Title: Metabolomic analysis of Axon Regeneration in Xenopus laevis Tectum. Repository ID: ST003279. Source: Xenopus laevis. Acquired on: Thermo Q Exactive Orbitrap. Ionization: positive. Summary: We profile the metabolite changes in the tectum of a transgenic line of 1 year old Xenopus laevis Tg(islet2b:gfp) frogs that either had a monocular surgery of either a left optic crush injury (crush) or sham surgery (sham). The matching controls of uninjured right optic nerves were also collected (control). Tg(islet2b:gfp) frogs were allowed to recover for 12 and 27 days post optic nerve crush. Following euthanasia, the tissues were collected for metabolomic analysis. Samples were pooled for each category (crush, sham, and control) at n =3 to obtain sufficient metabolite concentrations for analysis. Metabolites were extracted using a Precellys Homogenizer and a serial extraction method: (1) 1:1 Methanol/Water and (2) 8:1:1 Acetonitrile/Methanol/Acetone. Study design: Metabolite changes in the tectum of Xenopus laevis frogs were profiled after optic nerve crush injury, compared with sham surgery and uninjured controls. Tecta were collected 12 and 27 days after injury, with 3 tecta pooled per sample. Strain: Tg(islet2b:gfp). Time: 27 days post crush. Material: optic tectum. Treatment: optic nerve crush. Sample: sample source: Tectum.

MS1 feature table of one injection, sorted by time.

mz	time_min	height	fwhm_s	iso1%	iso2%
763.3776	1.91	6.8e4	4	-	-
537.2289	1.91	6.8e4	4	-	-
811.4785	1.91	6.7e4	4	-	-
366.1593	1.91	6.6e4	5	-	-
371.0909	1.91	6.3e4	4	-	-
773.4419	1.91	6.3e4	5	-	-
386.2370	1.91	6.2e4	4	-	-
268.2109	1.91	6.2e4	5	-	-
489.3599	1.91	6.1e4	4	-	-
468.3879	1.91	6.0e4	4	-	-
654.3368	1.91	5.9e4	4	-	-
146.1171	2.02	5.4e5	4	-	-
692.4047	2.05	6.4e5	4	35	8
342.3360	2.05	6.3e5	4	17	-
277.1135	2.05	6.2e5	4	17	-
648.3785	2.05	6.1e5	4	31	-
613.3392	2.05	6.1e5	4	30	2
155.1443	2.05	6.1e5	4	-	-
346.3097	2.05	6.1e5	4	24	-
116.1072	2.05	5.8e5	4	-	-
532.3830	2.05	5.5e5	4	28	-
141.1384	2.05	5.4e5	4	-	-
132.0031	2.05	5.3e5	4	-	-
228.2682	2.05	5.2e5	4	22	-
195.1225	2.05	5.0e5	4	-	-
144.9820	2.05	4.8e5	4	-	-
215.1251	2.05	4.8e5	4	-	-
604.3525	2.05	4.7e5	4	32	-
576.4091	2.05	4.7e5	4	37	-
610.3700	2.05	4.7e5	4	28	23
208.1177	2.05	4.7e5	4	-	-
736.4308	2.05	4.6e5	4	35	-
133.0760	2.05	4.6e5	4	-	-
352.1816	2.05	4.5e5	4	20	-
318.2785	2.05	4.4e5	4	18	-
620.4352	2.05	4.4e5	4	37	-
313.1978	2.05	4.3e5	4	-	-
233.0782	2.05	4.2e5	4	-	-
153.1384	2.05	4.2e5	4	-	-
326.3774	2.05	4.1e5	4	25	-
566.3441	2.05	4.0e5	4	34	33
90.9771	2.05	3.9e5	4	-	-
212.1489	2.05	3.8e5	4	-	-
337.1456	2.05	3.8e5	4	24	-
331.2083	2.05	3.7e5	4	-	-
597.3387	2.05	3.7e5	4	25	-
654.3963	2.05	3.6e5	4	35	29
488.3570	2.05	3.6e5	4	38	-
324.1505	2.05	3.5e5	4	24	-
119.1180	2.05	3.5e5	5	-	-
242.2837	2.05	3.5e5	4	4	-
657.3651	2.05	3.5e5	4	29	-
553.3126	2.05	3.4e5	4	28	-
713.3341	2.05	3.3e5	4	35	-
139.0500	2.05	3.3e5	4	-	-
146.0186	2.05	3.3e5	4	-	-
173.0782	2.05	3.3e5	4	-	-
522.3182	2.05	3.3e5	4	32	30
147.1207	2.05	3.3e5	4	-	-
560.3263	2.05	3.3e5	4	33	-
130.1590	2.05	3.2e5	4	-	-
587.2736	2.05	3.2e5	4	34	40
631.2998	2.05	3.2e5	4	27	26
641.3647	2.05	3.0e5	4	31	-
251.1849	2.05	3.0e5	5	-	-
270.2786	2.05	2.9e5	4	-	-
296.2942	2.05	2.9e5	4	-	-
340.3203	2.05	2.9e5	4	-	-
393.2850	2.05	2.8e5	4	-	-
328.2322	2.05	2.8e5	4	6	57
239.1485	2.05	2.8e5	4	-	-
301.0746	2.05	2.7e5	6	-	-
493.3124	2.05	2.7e5	4	35	-
314.3046	2.05	2.7e5	4	-	-
196.2057	2.05	2.7e5	4	-	-
664.4613	2.05	2.7e5	4	35	-
625.2818	2.05	2.6e5	4	30	-
609.3080	2.05	2.6e5	4	24	-
509.2866	2.05	2.6e5	4	30	-
111.0919	2.05	2.6e5	4	-	-
669.3079	2.05	2.6e5	4	42	-
312.2890	2.05	2.5e5	4	-	-
698.4223	2.05	2.5e5	4	39	25
653.3340	2.05	2.4e5	4	34	-
104.9926	2.05	2.4e5	5	-	-
565.2818	2.05	2.4e5	4	-	-
140.0680	2.05	2.4e5	4	-	-
127.1230	2.05	2.4e5	4	-	-
697.3600	2.05	2.4e5	4	35	-
368.3515	2.05	2.3e5	4	-	-
757.3604	2.05	2.3e5	4	39	-
444.3308	2.05	2.3e5	4	30	-
348.3253	2.05	2.3e5	4	-	-
146.9801	2.05	2.3e5	4	-	-
240.1801	2.05	2.2e5	4	-	-
543.2474	2.05	2.1e5	4	30	40
421.3163	2.05	2.1e5	4	-	-
308.2425	2.05	2.1e5	4	-	-
708.4875	2.05	2.1e5	4	30	-
121.9744	2.05	2.0e5	4	-	-
